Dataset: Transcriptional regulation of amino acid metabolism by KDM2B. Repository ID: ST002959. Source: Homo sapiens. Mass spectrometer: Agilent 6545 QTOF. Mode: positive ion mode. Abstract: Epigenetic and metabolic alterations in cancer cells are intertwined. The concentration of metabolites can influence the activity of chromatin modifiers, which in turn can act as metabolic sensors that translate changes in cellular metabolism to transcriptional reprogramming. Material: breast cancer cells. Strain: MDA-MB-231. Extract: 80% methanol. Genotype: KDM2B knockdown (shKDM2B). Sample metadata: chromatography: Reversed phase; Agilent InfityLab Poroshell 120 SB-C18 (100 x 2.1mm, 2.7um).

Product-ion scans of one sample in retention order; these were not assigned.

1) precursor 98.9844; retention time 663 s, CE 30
masses = [55.055,69.034,70.066,71.050,71.976,80.974,83.086,98.984]
heights = [0.007,0.006,0.008,0.013,0.010,0.010,0.016,1.000]

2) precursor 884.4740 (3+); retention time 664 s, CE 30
masses = [225.125,243.133,247.130,1075.586,1139.603,1140.112,1153.632,1154.113,1154.635,1155.112]
heights = [0.465,0.330,0.409,0.314,0.359,0.486,0.698,1.000,0.582,0.330]

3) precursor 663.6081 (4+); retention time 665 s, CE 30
masses = [201.123,225.125,243.134,247.130,687.371,687.712,693.706,1140.114,1153.629,1154.113]
heights = [0.771,0.922,0.695,1.000,0.582,0.550,0.633,0.578,0.525,0.707]

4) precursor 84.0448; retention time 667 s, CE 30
masses = [53.039,55.055,56.051,56.966,71.095,71.952,84.045]
heights = [0.006,0.156,0.202,0.005,0.008,0.008,1.000]

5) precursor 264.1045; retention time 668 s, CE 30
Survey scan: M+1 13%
masses = [57.071,59.012,101.060,109.066,123.080,128.053,165.127,169.087,177.126,229.144]
heights = [0.345,0.280,0.395,0.350,0.511,0.704,0.537,0.631,1.000,0.424]

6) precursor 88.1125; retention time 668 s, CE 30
masses = [56.051,60.082,69.071,70.066,72.999]
heights = [0.035,0.025,0.023,1.000,0.110]

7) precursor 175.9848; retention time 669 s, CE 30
masses = [84.960,86.007,88.022,114.957,115.964,116.973,117.980,130.032,131.036,132.967]
heights = [0.074,0.028,1.000,0.162,0.072,0.075,0.116,0.868,0.056,0.051]

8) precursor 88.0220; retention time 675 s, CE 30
masses = [56.051,60.082,69.071,70.066,71.050,72.999]
heights = [0.040,0.036,0.062,1.000,0.024,0.100]

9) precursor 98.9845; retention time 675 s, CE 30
masses = [55.055,56.050,58.030,70.066,72.045,81.091,83.086,98.984]
heights = [0.013,0.006,0.009,0.008,0.009,0.006,0.012,1.000]

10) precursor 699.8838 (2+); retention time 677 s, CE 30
masses = [129.102,132.102,159.093,169.133,197.128,201.125,219.135,312.156,425.241,1202.636]
heights = [0.135,0.120,0.118,1.000,0.272,0.111,0.262,0.381,0.093,0.094]

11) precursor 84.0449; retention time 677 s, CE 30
masses = [53.003,55.055,56.051,56.966,67.055,68.025,71.953,84.045]
heights = [0.007,0.161,0.200,0.006,0.006,0.006,0.008,1.000]

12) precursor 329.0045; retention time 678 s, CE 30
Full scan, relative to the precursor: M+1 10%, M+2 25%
masses = [59.050,98.984,174.993,176.990,194.082]
heights = [0.039,1.000,0.099,0.046,0.030]

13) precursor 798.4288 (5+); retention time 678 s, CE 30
masses = [416.213,807.427,812.697,866.469,1050.896,1051.574,1121.933,1122.289,1122.610,1162.605]
heights = [0.576,0.717,1.000,0.952,0.821,0.681,0.752,0.608,0.591,0.635]

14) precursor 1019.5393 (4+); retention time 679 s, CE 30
masses = [416.212,955.831,970.032,970.254,988.513,1083.257,1116.285,1116.593,1154.594,1260.667]
heights = [1.000,0.660,0.429,0.414,0.415,0.490,0.466,0.506,0.469,0.501]

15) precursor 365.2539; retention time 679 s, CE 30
masses = [58.066,97.065,101.060,104.108,113.060,123.080,184.074,241.101,320.195,321.203]
heights = [0.059,0.032,0.041,0.042,0.044,0.035,0.027,0.031,1.000,0.099]

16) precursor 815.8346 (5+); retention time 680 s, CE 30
masses = [416.213,788.175,812.688,812.934,837.442,837.944,865.963,955.485,955.828,988.515]
heights = [1.000,0.888,0.805,0.955,0.911,0.843,0.792,0.786,0.845,0.872]

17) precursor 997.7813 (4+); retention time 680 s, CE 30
masses = [416.213,988.841,1083.900,1254.660,1260.030,1260.327,1260.667,1261.007,1261.686,1682.406]
heights = [0.731,0.436,0.555,0.407,0.411,0.643,1.000,0.543,0.463,0.468]

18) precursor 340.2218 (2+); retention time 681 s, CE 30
masses = [59.050,72.082,98.097,99.081,113.060,116.071,125.096,158.117,159.121,176.129]
heights = [0.081,0.061,0.127,0.060,0.125,0.179,0.095,1.000,0.080,0.118]

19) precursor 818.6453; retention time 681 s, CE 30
masses = [500.359,520.254,598.362,598.862,619.332,637.420,638.415,653.883,676.379,750.501]
heights = [0.862,0.361,0.612,0.311,0.357,1.000,0.311,0.423,0.509,0.390]

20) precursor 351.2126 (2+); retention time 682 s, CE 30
masses = [72.082,88.076,98.097,113.060,116.071,158.117,351.213,423.235,544.312,545.312]
heights = [0.198,0.117,0.275,0.166,0.481,0.846,0.239,0.127,1.000,0.244]

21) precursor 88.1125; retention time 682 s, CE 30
masses = [56.051,69.071,70.066,71.050,72.082,72.999]
heights = [0.036,0.022,1.000,0.021,0.031,0.101]

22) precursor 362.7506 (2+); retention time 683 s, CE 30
masses = [59.050,97.065,98.097,99.045,113.060,116.108,125.096,136.062,142.124,158.117]
heights = [0.135,0.206,0.163,0.203,0.237,0.210,0.176,0.122,0.120,1.000]

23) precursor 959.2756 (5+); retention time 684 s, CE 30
masses = [431.139,465.128,485.233,1174.615,1174.959,1258.335,1258.674,1259.012,1259.352,1259.648]
heights = [0.595,1.000,0.370,0.401,0.443,0.407,0.790,0.900,0.693,0.396]

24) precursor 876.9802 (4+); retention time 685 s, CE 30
masses = [334.180,335.178,884.477,884.801,1132.630,1325.698,1326.202,1326.706,1375.204,1376.221]
heights = [1.000,0.271,0.265,0.350,0.217,0.243,0.259,0.344,0.213,0.260]

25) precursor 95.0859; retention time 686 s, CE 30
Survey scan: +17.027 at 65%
masses = [53.039,55.055,67.055,95.086]
heights = [0.193,0.244,0.930,1.000]

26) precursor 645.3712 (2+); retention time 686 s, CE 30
masses = [114.055,186.088,229.154,230.158,920.523,948.518,1033.585,1034.590,1061.583,1062.607]
heights = [0.099,0.107,1.000,0.089,0.136,0.136,0.366,0.215,0.241,0.131]

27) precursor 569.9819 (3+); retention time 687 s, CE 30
masses = [120.080,175.118,186.088,437.215,550.297,647.348,648.344,705.411,705.909,797.958]
heights = [0.288,0.510,0.246,0.206,0.236,1.000,0.397,0.293,0.236,0.248]

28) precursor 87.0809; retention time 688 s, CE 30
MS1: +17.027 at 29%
masses = [53.003,55.055,56.051,57.071,58.066,69.071,70.066,72.999]
heights = [0.039,0.052,0.036,0.029,0.027,0.743,1.000,0.153]

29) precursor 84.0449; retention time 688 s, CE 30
masses = [53.040,55.055,56.051,56.966,67.055,70.101,71.953,84.045]
heights = [0.007,0.147,0.201,0.007,0.006,0.015,0.010,1.000]

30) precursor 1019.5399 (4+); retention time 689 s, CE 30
masses = [416.213,955.498,965.521,969.774,988.517,1050.896,1083.257,1083.561,1116.605,1154.637]
heights = [1.000,0.659,0.570,0.609,0.677,0.636,0.719,0.515,0.597,0.603]
